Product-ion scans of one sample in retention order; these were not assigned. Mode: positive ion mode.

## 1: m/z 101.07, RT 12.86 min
59.061=999, 60.044=111, 101.070=45

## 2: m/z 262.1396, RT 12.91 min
84.081=999, 199.108=280, 262.140=280, 147.112=255, 130.086=247, 70.029=145, 74.024=108, 198.125=68, 245.112=46, 216.134=43

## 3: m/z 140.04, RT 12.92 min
98.984=999, 125.108=960, 112.095=793, 99.100=688

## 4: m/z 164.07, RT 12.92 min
100.024=999, 118.035=679, 141.051=116, 123.041=71, 82.014=65, 87.957=57, 86.910=56

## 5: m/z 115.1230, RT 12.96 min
72.081=999, 74.097=636, 55.054=368, 57.058=69, 115.123=62, 98.096=61

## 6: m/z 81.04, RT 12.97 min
54.034=999, 53.998=389, 65.994=60

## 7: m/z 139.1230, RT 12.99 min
139.123=999, 111.092=137, 70.065=112, 98.096=87, 56.965=76, 109.077=52, 122.060=48, 97.076=42, 110.084=37, 81.070=26

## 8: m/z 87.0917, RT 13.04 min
70.065=999, 87.092=162, 53.039=128, 58.065=67

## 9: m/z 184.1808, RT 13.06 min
113.107=999, 72.081=945, 70.065=453, 184.182=303, 98.096=258, 96.081=222, 84.080=103, 142.948=66, 97.077=60, 58.066=56

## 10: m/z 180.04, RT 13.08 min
56.965=999, 105.034=236, 97.991=87, 116.002=72, 135.864=40, 162.061=38

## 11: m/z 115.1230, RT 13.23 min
72.081=999, 74.097=494, 55.054=366, 98.096=73, 57.058=64, 115.123=39, 58.065=32, 70.065=31

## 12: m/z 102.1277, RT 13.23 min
102.127=999, 74.097=235, 58.065=163, 61.040=70, 72.081=59, 57.070=40, 60.044=8, 57.045=6, 90.111=6

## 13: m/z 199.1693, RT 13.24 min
69.070=999, 111.117=648, 55.054=109, 53.002=95, 181.071=41, 71.049=28, 83.085=27, 158.153=26, 84.081=24

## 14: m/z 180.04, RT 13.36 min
56.965=999, 105.034=164, 116.002=148, 97.991=64, 161.143=33, 68.942=27

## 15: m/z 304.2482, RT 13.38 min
111.117=999, 69.070=821, 199.169=141, 55.054=137, 53.002=53, 83.085=41

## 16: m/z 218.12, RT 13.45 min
70.065=999, 175.119=720, 60.056=181, 116.070=72, 201.097=65, 130.098=62, 158.095=47, 112.087=43, 136.932=41, 176.893=40

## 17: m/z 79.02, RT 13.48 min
63.998=999, 79.021=917, 61.011=257, 52.019=158, 62.990=33, 62.019=33, 56.701=27, 50.751=25

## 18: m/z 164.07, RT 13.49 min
100.024=999, 118.035=517, 120.082=259, 107.073=117, 121.089=82, 159.920=64, 90.047=51, 74.878=50

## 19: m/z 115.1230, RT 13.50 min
72.081=999, 74.097=485, 55.055=388, 57.058=59, 98.096=47, 115.122=35, 58.066=29

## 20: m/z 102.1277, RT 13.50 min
102.128=999, 74.096=218, 58.065=149, 61.040=50, 72.081=44, 57.070=27, 57.045=24, 60.045=7, 69.889=5

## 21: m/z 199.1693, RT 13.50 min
69.070=999, 111.116=730, 55.054=106, 53.003=50, 83.086=36, 158.155=28, 181.071=26, 84.080=25, 133.858=24, 71.049=23

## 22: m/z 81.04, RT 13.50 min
54.034=999, 53.998=143

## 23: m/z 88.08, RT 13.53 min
70.065=999, 71.069=112, 71.049=48, 60.081=38, 53.039=23

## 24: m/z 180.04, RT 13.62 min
56.965=999, 116.002=131, 105.034=70, 97.991=50, 147.939=34, 135.119=31, 146.179=29, 59.078=24

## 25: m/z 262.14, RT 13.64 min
84.080=999, 262.141=229, 129.102=157, 130.086=136, 245.112=128, 147.113=81, 56.050=42, 244.129=41, 91.054=38, 123.043=36

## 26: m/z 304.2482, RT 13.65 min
111.116=999, 69.070=788, 199.169=144, 55.054=123, 53.002=56, 83.085=35

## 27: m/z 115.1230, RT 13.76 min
72.081=999, 74.097=787, 55.054=356, 98.096=62, 115.123=54, 57.057=51, 113.107=28

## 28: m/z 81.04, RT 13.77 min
54.034=999, 53.998=355, 65.993=90, 71.899=56

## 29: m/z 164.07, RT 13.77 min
100.024=999, 118.035=615, 107.073=609, 120.082=110, 121.089=85, 141.050=63, 123.041=57, 92.050=45, 161.054=43

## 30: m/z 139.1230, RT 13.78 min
139.123=999, 111.092=163, 70.065=114, 98.096=110, 56.965=74, 97.076=39, 109.076=38, 110.084=27, 81.070=14, 122.096=13

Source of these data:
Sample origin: Homo sapiens
MS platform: Q Exactive
Preparation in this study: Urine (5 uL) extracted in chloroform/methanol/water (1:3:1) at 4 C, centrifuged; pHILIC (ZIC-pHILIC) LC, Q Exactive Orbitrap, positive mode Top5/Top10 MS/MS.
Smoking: ExSmoker
Extract: chloroform/methanol/water (1:3:1)
Clinical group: resistant hypertension patients
Material: urine
Method: pHILIC, Q Exactive, positive mode MS/MS
Study: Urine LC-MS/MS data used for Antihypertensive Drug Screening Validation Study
